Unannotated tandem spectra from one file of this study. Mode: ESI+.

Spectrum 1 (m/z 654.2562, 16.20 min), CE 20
strong (>30%): 478.2235 654.2553
medium (5-30%): 182.1181 404.1264
weak (<5%): 51.0682 74.1088 106.8744 106.9665 112.8632 222.1014 341.2826 489.8402

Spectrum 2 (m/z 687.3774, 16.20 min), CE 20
strong (>30%): 687.3769
medium (5-30%): 178.2266
weak (<5%): 91.9133 125.0324 202.2257 221.2689 235.0626 315.1317 410.7586 439.6636 515.7340 556.7482 611.2950 627.5751

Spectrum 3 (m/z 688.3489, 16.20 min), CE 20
strong (>30%): 114.0664

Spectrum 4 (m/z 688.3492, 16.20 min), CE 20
strong (>30%): 114.0663

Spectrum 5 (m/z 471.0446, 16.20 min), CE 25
strong (>30%): 251.0217 295.0117 313.0224 331.0320
medium (5-30%): 178.2276 207.0319 269.0323 293.0325 295.1519 295.1896 313.1329 318.0277 329.0315 355.0327

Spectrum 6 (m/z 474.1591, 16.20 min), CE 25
strong (>30%): 474.1587
medium (5-30%): 298.1266
weak (<5%): 112.9243 118.8889 154.0701 160.8031 214.2318 214.8591 276.1894 298.1708 305.8537 397.0774 400.3635 405.6752

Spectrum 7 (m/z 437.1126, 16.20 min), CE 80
strong (>30%): 56.9649
medium (5-30%): 84.9597 95.0490 98.9753 115.0070 116.9858 128.9860 132.0592 133.0169 173.8550 178.2262 190.9342 215.0741
weak (<5%): 328.0214

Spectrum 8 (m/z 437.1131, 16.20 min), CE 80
strong (>30%): 56.9650
medium (5-30%): 84.9597 91.0543 98.9755 115.0067 115.9184 116.9858 133.0172 146.9964 215.0744 233.0856 291.2116
weak (<5%): 190.9346 273.2388

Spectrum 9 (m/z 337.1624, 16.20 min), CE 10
strong (>30%): 337.1625
weak (<5%): 61.9835 86.0457 86.8856 135.8925 154.0412 210.9009 222.9986 290.8763 309.3685 319.1544 326.1043 331.9153

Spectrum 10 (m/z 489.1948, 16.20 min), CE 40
strong (>30%): 313.1629
weak (<5%): 213.0430

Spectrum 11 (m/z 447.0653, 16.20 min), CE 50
strong (>30%): 178.0316
medium (5-30%): 84.0439 150.0367 189.0905
weak (<5%): 119.0850 179.0353

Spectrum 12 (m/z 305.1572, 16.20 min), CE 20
strong (>30%): 305.1573

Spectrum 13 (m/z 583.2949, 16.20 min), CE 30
strong (>30%): 583.2946
medium (5-30%): 233.0267 322.0753
weak (<5%): 117.9537 229.0859 235.0427 304.1531 323.9236 349.1658 369.2031 373.7849 407.1653 525.2900 538.9025

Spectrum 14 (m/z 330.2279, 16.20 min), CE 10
strong (>30%): 330.2278
weak (<5%): 253.1436

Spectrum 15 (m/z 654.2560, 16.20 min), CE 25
strong (>30%): 182.1179 478.2231
medium (5-30%): 654.2548

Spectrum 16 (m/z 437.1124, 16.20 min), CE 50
strong (>30%): 56.9650 115.0068 215.0745 233.0850 235.1007 275.0956 279.0905
medium (5-30%): 98.9756 116.9860 133.0173 157.0172 217.0901 239.0593 251.0955

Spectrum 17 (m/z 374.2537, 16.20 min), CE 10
strong (>30%): 374.2537

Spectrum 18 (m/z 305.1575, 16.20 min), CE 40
strong (>30%): 305.1574
weak (<5%): 56.9648 84.9599 95.0855 102.9702 180.1020

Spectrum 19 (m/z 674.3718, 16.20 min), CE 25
strong (>30%): 114.0665

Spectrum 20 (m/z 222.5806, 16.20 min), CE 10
strong (>30%): 202.0673 211.0726
medium (5-30%): 220.0780
weak (<5%): 193.0620 199.9965

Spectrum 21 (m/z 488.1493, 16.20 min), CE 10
strong (>30%): 488.1491
weak (<5%): 488.0658

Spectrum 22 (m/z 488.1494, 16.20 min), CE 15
strong (>30%): 488.1492
weak (<5%): 227.0638 296.1220

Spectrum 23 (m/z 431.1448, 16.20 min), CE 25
strong (>30%): 192.0804 194.0961 220.0753 237.1019
medium (5-30%): 221.0788 238.1055 279.1126 303.1127 377.1132 395.1236
weak (<5%): 238.0861

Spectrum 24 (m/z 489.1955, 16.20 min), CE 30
strong (>30%): 313.1627

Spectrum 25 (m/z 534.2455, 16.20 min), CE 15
strong (>30%): 534.2451
weak (<5%): 358.1669

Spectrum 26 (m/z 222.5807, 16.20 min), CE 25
strong (>30%): 69.0694 93.0694 95.0851 98.9750 107.0852 109.1008 116.9856 135.1165 172.9756 190.9862 199.9965 202.0673 211.0726
medium (5-30%): 97.0644

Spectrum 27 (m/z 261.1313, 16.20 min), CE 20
strong (>30%): 261.1313

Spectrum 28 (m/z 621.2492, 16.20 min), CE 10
strong (>30%): 621.2489
medium (5-30%): 561.3116
weak (<5%): 103.0377 562.3149

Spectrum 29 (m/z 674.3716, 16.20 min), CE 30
strong (>30%): 114.0665

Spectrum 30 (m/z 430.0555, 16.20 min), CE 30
strong (>30%): 210.0331 273.0414 314.0442 326.0443
medium (5-30%): 192.0225 226.0281 238.0280 253.1408 254.0229 255.0309 272.0330 290.0441 296.0338 350.0435

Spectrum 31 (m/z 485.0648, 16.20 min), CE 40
strong (>30%): 194.0968 293.0375 327.0431
medium (5-30%): 237.1025 266.0265 308.0379 309.0324 351.0428 363.0419
weak (<5%): 267.0909 279.0906 291.0905

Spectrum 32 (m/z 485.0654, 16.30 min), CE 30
strong (>30%): 194.0967 327.0430 351.0429 369.0536
medium (5-30%): 237.1026 291.0896 293.0375 308.0371 309.0323 309.1013 309.1678 327.1109 363.0425
weak (<5%): 409.0484

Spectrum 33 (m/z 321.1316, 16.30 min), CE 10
strong (>30%): 321.1321
medium (5-30%): 256.9093 280.8587
weak (<5%): 52.0325 205.0876 254.2210 279.8615 280.8940 297.8491 297.8696 298.8688 298.9184 303.1603 311.3432

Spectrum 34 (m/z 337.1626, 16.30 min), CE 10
strong (>30%): 337.1626
weak (<5%): 59.0094 120.1442 138.9930 149.0735 198.9039 204.0740 210.0014 221.0333 246.1607 249.8454 259.0265 319.1538 326.1038

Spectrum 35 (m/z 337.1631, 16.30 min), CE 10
strong (>30%): 337.1624
weak (<5%): 76.8721 93.0080 103.0306 140.1189 173.9229 178.8082 225.9232 261.1103 266.0633 273.0271 317.0977 319.1534 331.9157

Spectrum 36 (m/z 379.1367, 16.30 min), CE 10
strong (>30%): 379.1365
weak (<5%): 167.1064 169.1218 185.1162 202.0858 203.0702 356.0556

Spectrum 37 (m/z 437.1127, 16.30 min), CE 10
strong (>30%): 437.1119
weak (<5%): 64.0467 105.9112 182.0629 201.0598 209.9030 213.8588 261.1117 308.9535 333.1003 362.4016 373.7478 377.0553 389.0906

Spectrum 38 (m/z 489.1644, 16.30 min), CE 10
strong (>30%): 489.1642
medium (5-30%): 313.1322 331.1428 471.1520
weak (<5%): 234.8327 247.7848 255.3056 256.3235 368.6951 369.1203 375.4202 405.9391 411.7497

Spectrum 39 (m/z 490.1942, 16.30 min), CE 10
strong (>30%): 490.1951
medium (5-30%): 308.0909 473.1663
weak (<5%): 101.9319 243.8617 256.8308 293.9050 314.1401 340.7860 382.7019 390.6549 414.6934 449.0745

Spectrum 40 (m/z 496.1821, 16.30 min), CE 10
strong (>30%): 203.0704 379.1025 496.1818
medium (5-30%): 320.1485
weak (<5%): 59.8898 61.0573 88.0448 138.0667 156.1759 173.9593 187.0141 342.2283 358.1541 391.4026

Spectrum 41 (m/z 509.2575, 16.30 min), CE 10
strong (>30%): 509.2566
weak (<5%): 75.0518 81.9456 224.2861 243.2670 253.2804 269.8941 307.2348 330.2097 333.2057 340.8242 382.3875 396.7398 424.8186

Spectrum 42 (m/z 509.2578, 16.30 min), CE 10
strong (>30%): 509.2570
weak (<5%): 53.0100 72.0987 94.0687 170.1023 232.9702 239.9380 265.3259 278.7274 333.1301 333.2066 365.2664 397.3392 449.0719

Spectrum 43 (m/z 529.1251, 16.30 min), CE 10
strong (>30%): 469.0925 487.1034 488.0643 529.1246
medium (5-30%): 178.2281 353.2159
weak (<5%): 66.9774 130.0951 149.0930 328.3064 334.9922 395.3343 449.2306 471.2537

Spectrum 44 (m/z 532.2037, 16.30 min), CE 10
strong (>30%): 532.2035
medium (5-30%): 122.0272 411.1845
weak (<5%): 65.9160 147.1831 153.1936 218.9910 246.0178 296.0067 306.8861 338.1708 346.3031 395.8038 462.1403

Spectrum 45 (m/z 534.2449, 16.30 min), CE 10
strong (>30%): 534.2438
weak (<5%): 52.9847 158.0719 180.2111 209.9691 234.0072 245.7447 283.7710 344.2327 390.1204 400.1280 493.8897

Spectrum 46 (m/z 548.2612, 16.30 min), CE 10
strong (>30%): 548.2608
weak (<5%): 69.0600 97.9133 103.0327 152.1108 178.2248 329.8499 342.2324 352.8422 427.1454 478.1158 488.0646 491.0122 503.9625

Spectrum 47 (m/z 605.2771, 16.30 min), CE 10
strong (>30%): 605.2769
weak (<5%): 202.2091 229.0275 263.1431 284.9571 316.0693 367.3138 389.7774 405.9971 409.0688 412.2420 557.6334

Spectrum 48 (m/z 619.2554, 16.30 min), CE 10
strong (>30%): 619.2551
weak (<5%): 118.9391 173.8073 196.8842 350.0703 387.0557 435.7009 437.3052 460.8889 541.8656

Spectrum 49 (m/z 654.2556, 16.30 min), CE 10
strong (>30%): 654.2550
medium (5-30%): 478.2242
weak (<5%): 105.8618 107.9234 112.9839 130.9323 160.1361 183.8161 188.0217 221.0830 258.9102 535.4432 574.8472 601.9037

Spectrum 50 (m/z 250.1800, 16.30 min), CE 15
strong (>30%): 58.0653 227.0590 250.1789
medium (5-30%): 189.9712 207.9817 208.9545 209.0487 226.9202 227.0010 227.0211 227.0357 227.0955 245.0694 245.1064

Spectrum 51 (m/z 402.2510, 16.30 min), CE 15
strong (>30%): 402.2505
weak (<5%): 117.9947 191.1069 209.1174 210.0320 245.1158 267.0912 268.0943 286.0823 342.0977

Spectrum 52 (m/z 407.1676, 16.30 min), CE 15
strong (>30%): 407.1677
medium (5-30%): 231.0992
weak (<5%): 96.9401 153.1276 159.9734 214.0737 231.0632 236.7434 284.0945 291.0702 358.8309 361.0774 366.0575 384.1104

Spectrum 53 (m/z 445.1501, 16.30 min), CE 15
strong (>30%): 385.1181 403.1282 445.1490
medium (5-30%): 178.2150 269.1367 269.1728 339.0737 359.0283 399.0961
weak (<5%): 214.9174 357.0848 404.0887

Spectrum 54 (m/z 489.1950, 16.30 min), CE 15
strong (>30%): 313.1626 489.1949
medium (5-30%): 178.2273
weak (<5%): 132.9929 134.8723 213.1229 216.8310 243.1375 317.8284 390.9065 458.8019 466.4051

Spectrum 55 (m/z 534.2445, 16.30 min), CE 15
strong (>30%): 534.2438
weak (<5%): 98.0322 165.1885 235.0679 260.9408 271.7471 275.8212 292.8204 295.0951 314.0882 358.0953 480.5348 480.9388 492.7700

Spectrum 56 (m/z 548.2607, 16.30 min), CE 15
strong (>30%): 548.2612
medium (5-30%): 352.1027
weak (<5%): 70.9899 89.0597 150.1516 152.1207 176.8955 178.2150 209.1285 214.8228 245.1754 352.8575 386.2858 427.1464

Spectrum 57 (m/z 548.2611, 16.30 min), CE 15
strong (>30%): 548.2613
medium (5-30%): 488.0627
weak (<5%): 58.9801 65.0058 133.0857 178.2289 209.7736 237.1025 313.2830 345.3403 347.3631 480.8718 489.0674 520.7521

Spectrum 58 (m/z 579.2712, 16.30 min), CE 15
strong (>30%): 579.2702
medium (5-30%): 535.2795
weak (<5%): 50.0720 93.0285 95.1030 110.0415 125.8703 178.2135 365.7451 435.9802 463.9284 483.5617 491.9812 561.1480

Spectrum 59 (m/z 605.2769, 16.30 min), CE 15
strong (>30%): 605.2768
medium (5-30%): 178.2267
weak (<5%): 61.9713 80.0798 91.9797 91.9986 121.0498 165.0592 188.9353 193.1434 298.9727 323.1671 387.3416 441.1972

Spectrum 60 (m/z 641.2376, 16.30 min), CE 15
strong (>30%): 641.2365
weak (<5%): 103.0792 159.8179 161.0766 201.8913 215.0670 220.1881 237.1380 429.1880 485.3888 513.1253 521.1056 521.4793 547.3749

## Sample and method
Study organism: Homo sapiens
Project: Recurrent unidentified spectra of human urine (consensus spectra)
